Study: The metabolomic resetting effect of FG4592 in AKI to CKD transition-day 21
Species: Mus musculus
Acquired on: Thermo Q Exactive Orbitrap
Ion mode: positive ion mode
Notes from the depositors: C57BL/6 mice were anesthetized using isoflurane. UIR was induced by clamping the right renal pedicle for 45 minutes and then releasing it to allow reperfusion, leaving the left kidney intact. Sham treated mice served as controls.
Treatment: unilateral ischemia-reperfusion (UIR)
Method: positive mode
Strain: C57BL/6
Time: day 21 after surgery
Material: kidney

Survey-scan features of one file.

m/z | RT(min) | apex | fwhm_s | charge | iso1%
518.3 | 13.87 | 5.6e5 | 18 | - | -
123.1 | 13.87 | 5.6e5 | 8 | - | -
186.2 | 13.87 | 5.3e5 | 9 | - | -
502.4 | 13.87 | 4.8e5 | 12 | - | -
188.1 | 13.87 | 4.3e5 | 8 | - | -
191.1 | 13.87 | 3.1e5 | 31 | - | -
740.5 | 13.87 | 2.9e5 | 25 | - | -
407.3 | 13.87 | 2.8e5 | 18 | - | -
718.5 | 13.87 | 2.6e5 | 29 | - | -
719.5 | 13.87 | 2.6e5 | 42 | - | -
130.1 | 13.87 | 2.5e5 | 11 | - | -
154.1 | 13.87 | 2.4e5 | 22 | - | -
182.0 | 13.87 | 2.2e5 | 25 | - | -
368.4 | 13.87 | 2.1e5 | 8 | - | -
145.0 | 13.90 | 2.9e6 | 53 | - | -
136.1 | 13.90 | 1.1e6 | 6 | - | -
446.4 | 13.90 | 9.7e5 | 6 | - | -
534.5 | 13.90 | 7.6e5 | 6 | - | -
440.4 | 13.90 | 6.9e5 | 9 | - | -
198.2 | 13.90 | 6.7e5 | 9 | - | -
314.3 | 13.90 | 6.3e5 | 6 | - | -
787.6 | 13.90 | 5.1e5 | 41 | - | -
244.2 | 13.90 | 4.6e5 | 8 | - | -
150.1 | 13.90 | 4.5e5 | 11 | - | -
374.4 | 13.90 | 3.6e5 | 6 | - | -
500.3 | 13.90 | 3.4e5 | 8 | - | -
160.1 | 13.90 | 2.0e5 | 32 | - | -
118.1 | 13.92 | 3.1e6 | 8 | - | -
352.4 | 13.92 | 2.5e6 | 6 | - | -
330.3 | 13.92 | 1.7e6 | 6 | - | -
167.1 | 13.92 | 1.2e6 | 8 | 1 | 12
599.5 | 13.92 | 6.1e5 | 52 | - | -
680.5 | 13.92 | 2.7e5 | 23 | - | -
808.5 | 13.92 | 2.6e5 | 25 | - | -
227.2 | 13.92 | 2.6e5 | 15 | - | -
339.3 | 13.92 | 2.0e5 | 14 | - | -
167.1 | 13.95 | 3.3e6 | 8 | 1 | 4
224.0 | 13.95 | 3.1e6 | 61 | - | -
813.7 | 13.95 | 2.9e6 | 26 | 1 | 59
299.3 | 13.95 | 1.9e6 | 6 | - | -
784.6 | 13.95 | 1.4e6 | 9 | 1 | 22
382.4 | 13.95 | 1.3e6 | 5 | - | -
281.2 | 13.95 | 1.2e6 | 6 | - | -
196.1 | 13.95 | 1.1e6 | 6 | - | -
88.1 | 13.95 | 1.0e6 | 16 | - | -
544.3 | 13.95 | 8.5e5 | 11 | 1 | 34
149.1 | 13.95 | 7.5e5 | 8 | - | -
114.1 | 13.95 | 7.0e5 | 12 | - | -
714.5 | 13.95 | 6.4e5 | 31 | 1 | 44
716.5 | 13.95 | 4.1e5 | 46 | - | -
270.3 | 13.95 | 3.8e5 | 11 | - | -
128.1 | 13.95 | 2.8e5 | 8 | - | -
141.0 | 13.95 | 2.1e5 | 25 | - | -
195.1 | 13.97 | 4.2e6 | 8 | - | -
170.1 | 13.97 | 3.9e6 | 6 | - | -
478.3 | 13.97 | 3.6e6 | 6 | - | -
104.1 | 13.97 | 2.3e6 | 31 | - | -
296.2 | 13.97 | 2.1e6 | 52 | 1 | 7
361.3 | 13.97 | 1.4e6 | 9 | - | -
147.0 | 13.97 | 1.3e6 | 65 | - | -
105.0 | 13.97 | 1.2e6 | 77 | - | -
787.7 | 13.97 | 9.9e5 | 32 | 1 | 58
760.6 | 13.97 | 9.1e5 | 36 | 1 | 40
158.1 | 13.97 | 9.0e5 | 6 | - | -
253.2 | 13.97 | 8.9e5 | 11 | - | -
756.6 | 13.97 | 8.7e5 | 32 | - | -
744.6 | 13.97 | 8.3e5 | 39 | - | -
708.5 | 13.97 | 8.3e5 | 11 | 1 | 49
788.6 | 13.97 | 6.9e5 | 6 | 1 | 54
144.1 | 13.97 | 6.5e5 | 31 | - | -
141.1 | 13.97 | 5.3e5 | 9 | - | -
158.1 | 13.97 | 5.1e5 | 22 | - | -
743.5 | 13.97 | 4.2e5 | 35 | - | -
176.1 | 13.97 | 3.6e5 | 11 | - | -
337.3 | 13.97 | 3.4e5 | 11 | - | -
685.4 | 13.97 | 3.1e5 | 9 | 1 | 62
520.3 | 13.97 | 2.9e5 | 9 | - | -
826.7 | 13.97 | 2.9e5 | 12 | 1 | 50
519.1 | 13.97 | 2.7e5 | 14 | - | -
122.1 | 13.97 | 2.6e5 | 14 | - | -
86.7 | 13.97 | 2.6e5 | 22 | - | -
907.5 | 13.97 | 2.3e5 | 6 | - | -
92.7 | 13.97 | 2.3e5 | 8 | - | -
800.7 | 13.97 | 2.3e5 | 28 | - | -
372.4 | 13.97 | 2.1e5 | 9 | - | -
155.1 | 13.97 | 2.1e5 | 9 | - | -
888.6 | 13.97 | 2.0e5 | 15 | - | -
858.6 | 13.97 | 2.0e5 | 9 | - | -
199.2 | 14.00 | 3.9e6 | 5 | - | -
102.1 | 14.00 | 2.0e6 | 14 | - | -
429.4 | 14.00 | 1.6e6 | 5 | - | -
885.6 | 14.00 | 1.5e6 | 31 | 1 | 75
156.0 | 14.00 | 1.4e6 | 12 | - | -
265.3 | 14.00 | 4.2e5 | 6 | - | -
664.5 | 14.00 | 3.5e5 | 14 | - | -
763.6 | 14.00 | 3.0e5 | 20 | - | -
830.6 | 14.00 | 3.0e5 | 14 | - | -
488.5 | 14.00 | 3.0e5 | 9 | - | -
112.1 | 14.00 | 2.8e5 | 29 | - | -
537.2 | 14.00 | 2.7e5 | 11 | - | -
802.7 | 14.00 | 2.5e5 | 29 | - | -
119.1 | 14.00 | 2.5e5 | 15 | - | -
221.2 | 14.00 | 2.4e5 | 6 | - | -
370.4 | 14.00 | 2.3e5 | 9 | - | -
344.3 | 14.00 | 2.2e5 | 8 | - | -
780.6 | 14.00 | 2.2e5 | 15 | - | -
483.4 | 14.02 | 4.7e5 | 7 | - | -
